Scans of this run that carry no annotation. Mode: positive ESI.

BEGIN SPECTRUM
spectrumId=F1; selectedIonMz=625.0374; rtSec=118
# MZ	I(rel)
477.9899	4
540.0065	10
558.0161	3
622.0296	100
623.0325	17
END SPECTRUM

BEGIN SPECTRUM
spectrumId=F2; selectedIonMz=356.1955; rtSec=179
# MZ	I(rel)
164.1080	7
202.1116	1
244.1184	5
271.1434	32
272.1459	6
356.1952	100
END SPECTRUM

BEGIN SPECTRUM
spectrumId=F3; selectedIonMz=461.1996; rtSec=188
# MZ	I(rel)
89.0609	2
459.1840	40
461.1999	100
END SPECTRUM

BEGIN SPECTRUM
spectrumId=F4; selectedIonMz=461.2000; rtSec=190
# MZ	I(rel)
102.0931	5
459.1872	10
461.1988	100
END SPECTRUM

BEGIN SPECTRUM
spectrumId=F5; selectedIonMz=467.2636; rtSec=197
# MZ	I(rel)
382.1640	4
382.2098	41
383.2122	4
467.2639	100
END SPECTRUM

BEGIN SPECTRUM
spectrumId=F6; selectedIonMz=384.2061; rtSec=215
# MZ	I(rel)
89.0609	14
133.0880	13
207.0582	10
251.0797	7
277.1007	10
331.2148	9
381.2012	8
381.6980	27
382.2050	7
384.2061	100
END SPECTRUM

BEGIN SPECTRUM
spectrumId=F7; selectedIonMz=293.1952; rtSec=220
# MZ	I(rel)
72.0831	43
102.0900	4
114.0951	5
138.1284	6
157.0542	8
171.0719	5
175.0687	5
189.0795	11
193.0736	6
193.1284	6
194.0860	10
202.1270	16
207.0905	18
211.1270	5
212.0977	27
230.1080	100
231.1113	17
239.1105	4
248.1167	88
249.1227	11
257.1192	15
275.1305	8
END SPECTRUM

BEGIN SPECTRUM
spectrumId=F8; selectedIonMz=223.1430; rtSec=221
# MZ	I(rel)
72.0605	13
72.0824	100
133.0210	23
151.0278	19
157.0529	27
171.0698	15
175.0673	47
176.9822	35
189.0816	69
193.0748	52
193.1232	17
194.0823	14
202.1271	15
207.0920	74
212.0986	55
END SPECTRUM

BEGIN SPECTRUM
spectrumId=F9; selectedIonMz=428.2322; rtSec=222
# MZ	I(rel)
89.0583	5
133.0862	5
425.2207	10
425.7286	11
428.2328	100
END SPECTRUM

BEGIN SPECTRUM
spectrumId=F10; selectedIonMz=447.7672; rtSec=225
# MZ	I(rel)
89.0603	63
133.0885	100
177.1127	81
233.0704	38
240.1162	38
251.0808	37
277.1003	37
425.2231	52
END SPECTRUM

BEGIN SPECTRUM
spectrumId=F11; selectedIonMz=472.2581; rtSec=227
# MZ	I(rel)
89.0595	4
133.0881	3
144.0765	3
166.0874	2
177.1141	5
196.0889	2
262.1267	3
403.1949	4
447.2343	2
469.2477	13
469.7539	9
470.2504	3
470.7514	2
472.2600	100
END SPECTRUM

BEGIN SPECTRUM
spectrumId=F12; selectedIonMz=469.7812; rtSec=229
# MZ	I(rel)
89.0616	100
240.1097	47
251.0829	72
385.0460	48
END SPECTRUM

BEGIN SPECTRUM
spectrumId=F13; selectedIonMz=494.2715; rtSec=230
# MZ	I(rel)
133.0876	6
144.0789	4
177.1147	4
277.0965	3
385.0490	3
469.7547	3
491.2602	11
491.7653	6
492.2672	9
494.2729	100
END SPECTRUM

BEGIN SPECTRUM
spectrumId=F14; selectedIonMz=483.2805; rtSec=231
# MZ	I(rel)
89.0618	13
108.0475	6
133.0887	20
156.0114	13
156.0787	10
177.1121	7
245.1078	4
311.0812	25
312.0834	4
349.0307	6
367.0384	19
368.0429	6
385.0500	100
386.0580	10
387.0492	7
393.9738	5
403.0603	9
480.2465	4
END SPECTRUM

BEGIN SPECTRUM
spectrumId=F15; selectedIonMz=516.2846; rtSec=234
# MZ	I(rel)
89.0617	4
133.0874	6
251.0843	4
333.0650	12
385.0480	10
513.2729	10
513.7808	8
516.2846	100
END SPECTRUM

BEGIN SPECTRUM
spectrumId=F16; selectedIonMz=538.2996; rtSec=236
# MZ	I(rel)
133.0867	5
144.0785	5
177.1139	5
535.2256	4
535.2789	7
535.7933	4
538.2983	100
END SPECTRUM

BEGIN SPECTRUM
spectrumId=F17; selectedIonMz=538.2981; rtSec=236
# MZ	I(rel)
133.0885	9
155.0750	5
535.2866	15
538.2980	100
END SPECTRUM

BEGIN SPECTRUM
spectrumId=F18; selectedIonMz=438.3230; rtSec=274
# MZ	I(rel)
195.1367	5
298.2031	56
299.2061	13
338.2336	100
339.2364	31
340.2414	6
438.3216	80
END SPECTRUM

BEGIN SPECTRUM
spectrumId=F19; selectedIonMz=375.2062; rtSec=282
# MZ	I(rel)
134.0602	3
135.0663	8
310.9115	3
373.1908	17
375.2052	100
END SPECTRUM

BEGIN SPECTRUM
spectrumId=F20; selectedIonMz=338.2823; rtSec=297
# MZ	I(rel)
142.0866	4
154.1332	6
226.1560	48
227.1547	6
331.2148	3
338.2827	100
END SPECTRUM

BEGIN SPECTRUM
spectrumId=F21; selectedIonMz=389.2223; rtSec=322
# MZ	I(rel)
297.4893	3
389.2206	100
END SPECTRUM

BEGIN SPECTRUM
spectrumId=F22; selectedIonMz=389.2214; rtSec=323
# MZ	I(rel)
276.4852	2
298.4924	2
307.4929	2
387.2059	2
389.2207	100
END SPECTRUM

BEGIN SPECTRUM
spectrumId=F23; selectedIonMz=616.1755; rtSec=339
# MZ	I(rel)
155.0716	2
269.9398	1
287.9487	1
333.9466	2
351.9607	2
353.9595	2
393.9760	4
395.9678	2
415.9795	2
455.9851	3
457.9872	2
475.9906	5
477.9914	8
540.0071	11
555.1716	3
557.1661	33
558.0105	4
558.1697	11
559.1710	3
614.1790	7
616.1765	100
END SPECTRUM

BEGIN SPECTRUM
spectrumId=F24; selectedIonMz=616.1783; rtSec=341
# MZ	I(rel)
331.9555	1
437.1915	2
475.9907	1
477.9853	1
498.1553	1
540.0084	3
543.1438	1
555.1804	2
557.1646	25
558.0129	1
558.1653	11
559.1710	3
614.1816	7
616.1769	100
END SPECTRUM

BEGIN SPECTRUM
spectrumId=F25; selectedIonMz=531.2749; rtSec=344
# MZ	I(rel)
107.0861	2
111.0456	2
119.0868	100
120.0898	11
129.0560	2
133.0662	15
135.0819	6
263.1296	10
END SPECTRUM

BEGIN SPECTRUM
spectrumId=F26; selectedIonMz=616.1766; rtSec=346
# MZ	I(rel)
437.1940	1
498.1557	1
499.1497	1
540.0042	1
543.1472	1
555.1684	2
556.1750	1
557.1641	30
558.1672	11
559.1714	2
614.1816	7
616.1779	100
END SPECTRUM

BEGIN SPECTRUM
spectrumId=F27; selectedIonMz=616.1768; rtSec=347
# MZ	I(rel)
477.9900	1
498.1502	2
540.0054	2
543.1481	1
555.1678	2
556.1723	1
557.1644	34
558.0165	1
558.1666	13
559.1653	2
614.1813	7
616.1778	100
END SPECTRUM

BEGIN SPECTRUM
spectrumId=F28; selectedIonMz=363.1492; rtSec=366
# MZ	I(rel)
299.1559	5
317.1425	10
335.1542	96
336.1599	12
341.1650	5
353.0953	6
353.1651	100
354.1667	20
END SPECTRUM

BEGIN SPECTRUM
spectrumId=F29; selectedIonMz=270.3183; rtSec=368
# MZ	I(rel)
136.9331	7
154.9427	13
158.1931	34
190.9598	5
270.3174	100
END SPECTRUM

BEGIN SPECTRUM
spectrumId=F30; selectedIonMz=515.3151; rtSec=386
# MZ	I(rel)
86.0982	3
104.1084	34
146.9834	21
184.0737	3
313.2761	22
314.2768	4
415.2253	3
459.2494	100
460.2513	14
478.3310	4
485.7827	3
515.3160	3
END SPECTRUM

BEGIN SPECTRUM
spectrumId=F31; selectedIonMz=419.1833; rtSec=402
# MZ	I(rel)
146.9836	9
184.0705	3
221.0562	7
283.2650	3
285.1112	5
308.1114	3
321.1454	20
341.1771	8
416.3026	3
419.1837	100
END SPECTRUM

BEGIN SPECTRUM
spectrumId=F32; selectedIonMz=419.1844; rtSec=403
# MZ	I(rel)
146.9825	15
221.0570	8
321.1455	18
341.1783	4
359.1952	11
416.3154	4
419.1863	100
END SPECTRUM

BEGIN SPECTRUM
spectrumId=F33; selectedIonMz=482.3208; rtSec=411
# MZ	I(rel)
95.0871	4
98.0617	4
283.2654	100
284.2689	17
310.3137	6
339.2942	4
341.3060	27
342.3090	14
480.5554	6
482.3145	6
END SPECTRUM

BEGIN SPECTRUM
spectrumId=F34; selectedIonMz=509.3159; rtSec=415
# MZ	I(rel)
339.2887	4
507.2992	24
509.3141	100
END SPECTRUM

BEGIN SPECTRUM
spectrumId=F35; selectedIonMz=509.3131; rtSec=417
# MZ	I(rel)
339.2883	5
507.2969	25
509.3148	100
END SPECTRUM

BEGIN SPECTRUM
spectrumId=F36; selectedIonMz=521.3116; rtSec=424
# MZ	I(rel)
86.0980	4
104.1084	26
125.0009	5
184.0748	100
185.0785	3
258.1104	3
341.3047	5
506.3602	4
521.3145	4
END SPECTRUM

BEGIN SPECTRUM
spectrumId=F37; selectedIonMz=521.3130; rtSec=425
# MZ	I(rel)
86.0980	5
104.1080	26
125.0004	6
184.0748	100
185.0784	3
258.1130	4
341.3070	5
506.3631	4
521.3138	3
END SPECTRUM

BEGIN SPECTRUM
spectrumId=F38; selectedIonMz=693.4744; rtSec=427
# MZ	I(rel)
184.0734	12
288.9170	3
311.2966	6
693.4749	100
END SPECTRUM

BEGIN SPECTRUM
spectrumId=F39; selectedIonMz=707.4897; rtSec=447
# MZ	I(rel)
184.0760	16
185.0786	3
311.2941	1
398.2485	1
707.4916	100
END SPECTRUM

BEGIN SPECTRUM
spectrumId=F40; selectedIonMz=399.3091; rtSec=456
# MZ	I(rel)
115.9642	1
117.9621	2
163.0178	2
175.0134	3
184.0713	3
231.0796	2
311.2962	3
331.2162	2
337.2063	4
399.3094	100
END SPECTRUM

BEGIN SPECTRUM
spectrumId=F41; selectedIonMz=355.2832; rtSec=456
# MZ	I(rel)
303.1870	12
355.2844	100
END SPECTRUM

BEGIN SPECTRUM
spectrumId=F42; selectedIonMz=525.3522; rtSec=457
# MZ	I(rel)
89.0612	3
133.0860	7
177.1120	3
184.0722	5
327.1999	4
523.3370	3
525.3533	100
END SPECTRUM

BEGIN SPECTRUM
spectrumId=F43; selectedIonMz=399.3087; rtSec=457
# MZ	I(rel)
133.9726	1
175.0159	1
184.0732	1
311.2980	2
313.2080	1
337.2006	2
399.3091	100
END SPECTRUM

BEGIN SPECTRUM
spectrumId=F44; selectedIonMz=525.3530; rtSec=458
# MZ	I(rel)
133.0884	5
184.0747	6
341.3096	4
523.3306	6
525.3503	100
END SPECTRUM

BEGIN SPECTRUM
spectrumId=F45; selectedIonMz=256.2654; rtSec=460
# MZ	I(rel)
88.0778	12
102.0920	8
116.1069	5
256.2640	100
END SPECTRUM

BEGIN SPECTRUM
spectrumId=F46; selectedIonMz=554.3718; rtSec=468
# MZ	I(rel)
184.0752	7
554.3737	100
END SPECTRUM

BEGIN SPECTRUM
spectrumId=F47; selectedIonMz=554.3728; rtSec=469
# MZ	I(rel)
184.0729	3
340.3210	2
426.3188	2
447.2931	3
554.3724	100
END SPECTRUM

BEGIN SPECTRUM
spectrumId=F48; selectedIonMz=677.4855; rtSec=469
# MZ	I(rel)
184.0743	9
677.4800	100
END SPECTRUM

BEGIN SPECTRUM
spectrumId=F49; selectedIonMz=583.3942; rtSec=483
# MZ	I(rel)
117.0944	2
184.0780	1
447.2947	2
519.2601	2
520.2703	1
583.3947	100
END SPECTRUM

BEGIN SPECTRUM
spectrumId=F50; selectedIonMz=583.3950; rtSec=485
# MZ	I(rel)
90.9768	1
252.8785	2
447.2901	1
519.2654	2
581.3068	2
583.3945	100
END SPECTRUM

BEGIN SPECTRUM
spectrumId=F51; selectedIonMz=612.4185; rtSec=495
# MZ	I(rel)
117.0926	2
184.0786	2
612.4155	100
END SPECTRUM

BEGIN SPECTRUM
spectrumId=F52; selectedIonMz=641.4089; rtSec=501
# MZ	I(rel)
184.0749	1
283.2674	1
301.2139	2
311.2968	1
556.3661	1
638.3868	2
639.3000	1
639.3927	21
641.4078	100
END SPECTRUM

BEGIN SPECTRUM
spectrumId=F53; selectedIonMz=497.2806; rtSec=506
# MZ	I(rel)
158.9648	6
226.9499	5
270.3141	3
441.2188	10
494.5663	100
495.5133	5
495.5715	32
497.2773	23
END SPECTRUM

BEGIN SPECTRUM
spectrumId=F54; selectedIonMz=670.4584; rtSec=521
# MZ	I(rel)
226.9545	3
283.2680	3
311.2675	3
311.2957	4
312.2939	3
622.0287	4
667.4205	3
670.4583	100
END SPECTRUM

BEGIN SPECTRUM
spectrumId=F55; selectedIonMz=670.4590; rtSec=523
# MZ	I(rel)
117.0931	1
184.0752	2
226.9500	1
311.2960	3
389.2534	1
447.2893	1
622.0280	2
667.4193	2
670.4579	100
END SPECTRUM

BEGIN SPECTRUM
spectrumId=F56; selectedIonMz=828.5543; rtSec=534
# MZ	I(rel)
86.0978	14
146.9839	75
164.9928	5
184.0746	100
185.0805	9
623.5034	16
624.5084	11
627.5367	7
645.4869	78
646.4915	33
647.5032	12
649.5207	12
650.5234	5
769.3936	5
769.4804	63
770.4818	26
771.4931	13
773.5111	15
774.5184	5
825.5847	6
826.5915	4
828.5536	86
END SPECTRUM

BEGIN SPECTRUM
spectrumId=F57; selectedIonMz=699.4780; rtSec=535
# MZ	I(rel)
95.0861	2
135.1222	2
184.0753	49
226.9519	4
311.2965	44
312.3008	13
313.2721	3
337.2745	4
339.2900	14
340.2937	3
364.2693	2
389.2539	2
621.4231	3
664.4433	2
696.6507	10
697.5042	2
697.6536	7
699.4805	100
END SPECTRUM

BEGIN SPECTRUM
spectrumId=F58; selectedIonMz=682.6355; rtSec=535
# MZ	I(rel)
184.0736	4
311.2969	100
312.2992	22
398.3641	47
399.3646	15
416.3669	4
679.4526	21
680.4501	10
682.6371	45
END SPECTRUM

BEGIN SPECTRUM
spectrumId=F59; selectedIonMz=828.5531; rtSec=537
# MZ	I(rel)
86.0990	7
146.9835	62
164.9951	5
184.0751	100
185.0779	8
441.2348	4
623.5058	17
624.5065	7
625.5121	3
627.5388	8
645.4859	72
646.4872	38
647.5010	13
648.5012	3
649.5142	16
650.5265	4
769.4780	64
770.4875	35
771.4846	18
773.5073	16
826.5905	6
828.5537	86
END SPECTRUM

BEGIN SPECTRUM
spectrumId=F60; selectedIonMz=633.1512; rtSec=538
# MZ	I(rel)
158.9649	4
223.0644	10
224.0653	4
225.0474	6
225.0607	6
226.9537	7
299.0638	4
300.0688	6
301.0570	11
329.2457	7
355.0724	11
356.0742	8
357.0699	19
358.0698	7
359.0331	4
361.0356	4
374.0993	4
630.0731	4
630.4254	14
630.7588	4
631.3465	4
633.1496	100
END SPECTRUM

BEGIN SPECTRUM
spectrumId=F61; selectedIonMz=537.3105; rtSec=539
# MZ	I(rel)
184.8887	3
329.0914	3
493.2847	2
497.2816	4
535.4570	3
537.3128	100
END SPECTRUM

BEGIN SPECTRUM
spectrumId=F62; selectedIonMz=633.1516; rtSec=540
# MZ	I(rel)
158.9654	10
223.0644	19
224.0670	9
225.0571	13
226.9557	16
285.0119	13
286.0135	6
299.0721	12
300.0650	9
301.0614	12
355.0700	11
356.0728	19
357.0690	27
358.0692	10
362.0278	6
373.0973	6
431.0915	8
598.3978	7
630.0793	19
630.4104	12
630.7541	12
633.1526	100
END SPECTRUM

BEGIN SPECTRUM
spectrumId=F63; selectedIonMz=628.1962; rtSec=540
# MZ	I(rel)
149.0473	8
167.0588	14
223.0670	59
224.0681	16
225.0485	23
267.0015	10
281.0483	13
285.0094	44
286.0135	18
299.0635	59
300.0647	18
301.0596	11
355.0741	100
356.0707	23
357.0689	14
359.0292	32
360.0287	13
371.1010	39
372.1041	8
429.0906	10
625.0297	11
626.0388	8
END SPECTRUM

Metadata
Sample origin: Mus musculus
Mass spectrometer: impact
Preparation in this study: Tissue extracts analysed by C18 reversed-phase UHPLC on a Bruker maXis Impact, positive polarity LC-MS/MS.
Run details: method: C18 RP-UHPLC positive maXis Impact; material: cervix; treatment: Trichomonas colonization
